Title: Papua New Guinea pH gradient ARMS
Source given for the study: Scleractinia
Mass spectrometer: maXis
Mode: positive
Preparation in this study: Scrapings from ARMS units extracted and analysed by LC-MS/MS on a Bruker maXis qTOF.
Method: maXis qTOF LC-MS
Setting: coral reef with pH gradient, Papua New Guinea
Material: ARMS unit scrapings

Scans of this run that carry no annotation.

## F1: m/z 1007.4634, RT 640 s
158.964:15 161.008:10 226.947:11 362.918:13 446.891:10 459.909:10 495.582:10 498.926:9 530.449:10 566.930:14 678.525:10 702.882:11 761.351:9 871.498:100 872.497:61 873.497:19 874.489:10 899.755:9

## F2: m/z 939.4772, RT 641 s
158.966:23 226.949:37 362.930:10 379.928:8 383.318:8 390.954:9 430.926:10 439.218:9 566.898:8 595.891:9 598.874:8 702.915:8 871.488:92 871.606:8 872.496:100 873.505:21 874.495:13 906.832:9

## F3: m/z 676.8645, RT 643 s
200.956:32 216.917:11 226.952:37 238.120:12 265.965:17 271.082:13 282.137:12 336.927:100 337.917:12 362.923:16 363.926:12 381.299:12 401.937:13 404.916:47 430.916:22 431.921:12 470.919:15 472.897:35

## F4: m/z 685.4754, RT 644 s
132.987:18 158.964:18 200.950:20 226.949:44 230.920:17 321.245:19 336.926:18 381.236:32 383.254:23 396.881:18 482.418:18 501.888:21 616.570:54 617.513:27 617.561:30 618.497:25 618.513:19 685.479:100

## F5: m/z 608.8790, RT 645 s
121.104:10 135.008:9 150.130:11 158.965:10 164.918:10 187.067:9 200.952:100 207.101:9 226.957:14 266.963:10 294.936:10 312.034:11 344.872:9 362.951:10 379.921:11 574.320:11 592.427:9 607.343:11

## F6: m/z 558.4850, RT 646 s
158.969:4 159.114:4 188.987:4 197.144:5 203.068:4 216.923:3 218.912:5 226.952:13 285.117:3 301.292:3 353.274:4 357.150:3 490.388:4 491.243:3 515.248:3 520.047:4 556.370:3 558.489:100

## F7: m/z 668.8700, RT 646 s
135.000:16 158.963:33 189.132:17 226.950:100 336.923:16 362.925:46 363.922:19 379.913:16 393.304:15 394.884:18 430.914:96 431.921:17 498.910:22 499.922:22 566.906:36 601.503:18 634.415:19 666.266:21

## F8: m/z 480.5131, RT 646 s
216.924:4 249.167:5 254.282:6 255.299:7 256.018:4 256.259:8 258.279:6 263.126:4 274.972:6 296.328:6 321.130:4 343.128:5 386.056:4 439.327:5 464.515:5 477.764:5 478.230:6 480.516:100

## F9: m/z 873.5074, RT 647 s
158.966:17 226.954:45 242.926:15 265.958:18 362.926:26 393.306:28 430.914:41 498.913:17 566.885:22 602.344:18 603.328:14 603.374:23 801.555:33 802.568:28 803.562:26 871.494:33 871.696:15 873.504:100

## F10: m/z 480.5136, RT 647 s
228.232:5 240.272:4 254.291:5 255.285:5 256.265:18 282.317:5 326.357:6 335.109:4 376.248:7 415.396:5 425.282:4 448.770:4 464.518:4 464.554:5 478.494:4 478.772:6 479.003:4 480.515:100

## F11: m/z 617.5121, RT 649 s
97.113:23 105.067:22 108.081:19 155.073:18 158.961:23 200.957:29 215.182:20 216.920:18 265.955:27 270.223:26 313.269:33 314.272:25 352.908:19 361.272:30 362.926:20 456.902:18 457.336:23 617.514:100

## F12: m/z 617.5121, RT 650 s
105.071:15 123.113:13 136.111:13 137.119:14 147.113:18 158.960:38 189.126:13 226.947:23 243.938:16 276.277:14 287.241:13 340.912:16 365.261:13 406.331:16 546.483:24 553.363:14 614.504:19 617.512:100

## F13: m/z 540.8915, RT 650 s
121.099:24 135.000:23 158.966:21 197.980:21 198.973:17 200.952:100 226.947:21 246.222:19 267.216:22 275.183:17 285.314:18 297.136:27 347.195:17 373.104:23 388.314:17 484.258:20 502.480:31 538.580:17

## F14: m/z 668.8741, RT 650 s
158.961:34 226.950:93 294.935:25 336.924:19 362.919:100 396.887:24 399.102:34 430.914:49 432.942:21 472.920:19 498.904:23 529.909:24 566.881:21 602.534:26 629.369:29 634.874:31 666.484:20 666.665:19

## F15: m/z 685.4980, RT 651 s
158.962:16 200.947:9 226.946:14 269.109:12 338.062:9 361.263:9 415.894:9 465.917:9 470.931:9 614.436:9 614.503:10 616.523:13 616.569:13 617.511:100 618.507:52 619.514:10 654.871:12 683.538:14

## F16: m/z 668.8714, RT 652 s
158.962:58 168.814:18 226.950:100 362.926:34 430.916:98 431.922:18 447.897:17 463.866:16 498.899:63 566.894:17 601.525:24 602.516:26 629.366:16 630.378:18 634.870:18 637.831:16 640.820:23 641.838:19

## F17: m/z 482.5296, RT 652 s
140.074:7 144.999:10 150.127:7 195.098:8 200.949:10 210.084:8 226.255:7 227.262:7 230.245:7 240.259:7 242.278:7 255.285:14 256.266:7 286.317:8 352.993:7 464.522:13 480.513:62 482.529:100

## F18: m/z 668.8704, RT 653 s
158.961:19 226.951:100 227.953:25 329.240:14 332.082:15 336.922:14 362.921:22 395.900:13 430.910:25 431.925:16 437.189:12 498.908:16 502.483:12 566.891:20 567.882:13 599.429:11 602.513:20 666.514:20

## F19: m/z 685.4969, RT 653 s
151.140:18 200.951:27 226.952:21 284.179:16 313.275:17 336.923:16 391.324:14 401.958:15 479.200:14 614.510:24 615.512:21 616.572:22 617.507:100 618.222:18 618.520:72 619.524:33 637.488:17 683.536:14

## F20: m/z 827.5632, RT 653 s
150.132:17 158.960:36 226.948:84 349.189:18 352.894:36 353.932:17 356.314:17 362.921:22 420.890:22 422.887:24 430.921:41 447.907:18 545.317:16 557.858:16 621.877:17 625.861:18 744.820:21 827.566:100

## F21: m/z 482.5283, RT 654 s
228.235:8 242.282:5 254.290:10 258.276:6 259.278:7 269.045:7 282.316:14 413.282:6 448.287:5 450.236:8 458.308:6 464.370:5 464.517:23 465.382:7 465.523:12 475.804:6 480.513:41 482.530:100

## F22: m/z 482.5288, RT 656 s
129.991:9 158.966:9 161.091:9 200.031:8 200.954:9 205.121:8 226.254:14 226.953:17 227.263:8 254.285:14 256.299:10 258.286:10 282.319:10 301.207:10 464.529:16 465.515:24 480.515:48 482.533:100

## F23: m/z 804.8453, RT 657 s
158.960:36 226.949:100 341.303:13 362.943:38 378.908:14 413.270:14 430.914:36 534.908:14 567.898:19 598.871:20 634.872:32 702.859:13 738.449:15 740.430:15 770.875:20 784.292:16 801.579:20 802.588:13

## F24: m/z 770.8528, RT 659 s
150.126:6 158.963:16 226.950:100 227.960:8 228.960:6 255.193:6 294.935:41 362.926:100 363.029:8 363.930:9 429.302:6 430.915:50 431.925:10 498.916:11 566.909:13 635.458:8 699.490:10 702.861:6

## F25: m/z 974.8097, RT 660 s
158.961:16 226.950:61 243.970:19 263.149:18 294.932:19 362.925:35 362.976:23 430.913:100 431.926:33 488.876:16 498.912:38 566.892:89 567.904:19 568.909:18 634.885:36 702.858:34 702.923:17 922.790:17

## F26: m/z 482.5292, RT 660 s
179.106:7 226.252:8 229.246:7 240.260:7 254.281:17 255.290:6 255.317:8 258.272:17 282.309:17 286.318:7 350.217:7 413.332:14 440.324:7 464.513:14 465.513:11 465.530:7 480.508:12 482.531:100

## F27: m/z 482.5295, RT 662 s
145.957:8 158.960:6 200.953:8 226.251:7 227.255:7 254.283:24 258.276:11 258.974:8 277.962:6 282.307:11 286.303:8 349.177:6 439.366:5 458.075:6 464.518:26 465.520:14 480.535:18 482.527:100

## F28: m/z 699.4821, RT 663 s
92.096:4 158.961:10 216.922:4 226.950:87 240.123:5 265.970:4 294.939:11 336.921:4 362.925:25 380.937:4 430.909:13 431.923:4 540.456:4 613.446:22 614.460:9 699.482:100

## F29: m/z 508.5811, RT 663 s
90.977:4 129.985:4 138.137:4 158.968:3 202.863:4 206.184:4 212.090:3 226.948:4 290.199:4 371.157:3 394.305:4 405.918:4 439.367:4 439.663:3 477.897:3 494.772:3 506.564:4 508.580:100

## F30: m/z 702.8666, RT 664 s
158.962:10 226.950:100 294.942:9 362.925:34 363.929:5 430.914:11 431.915:4 498.894:5 699.479:13 700.482:11
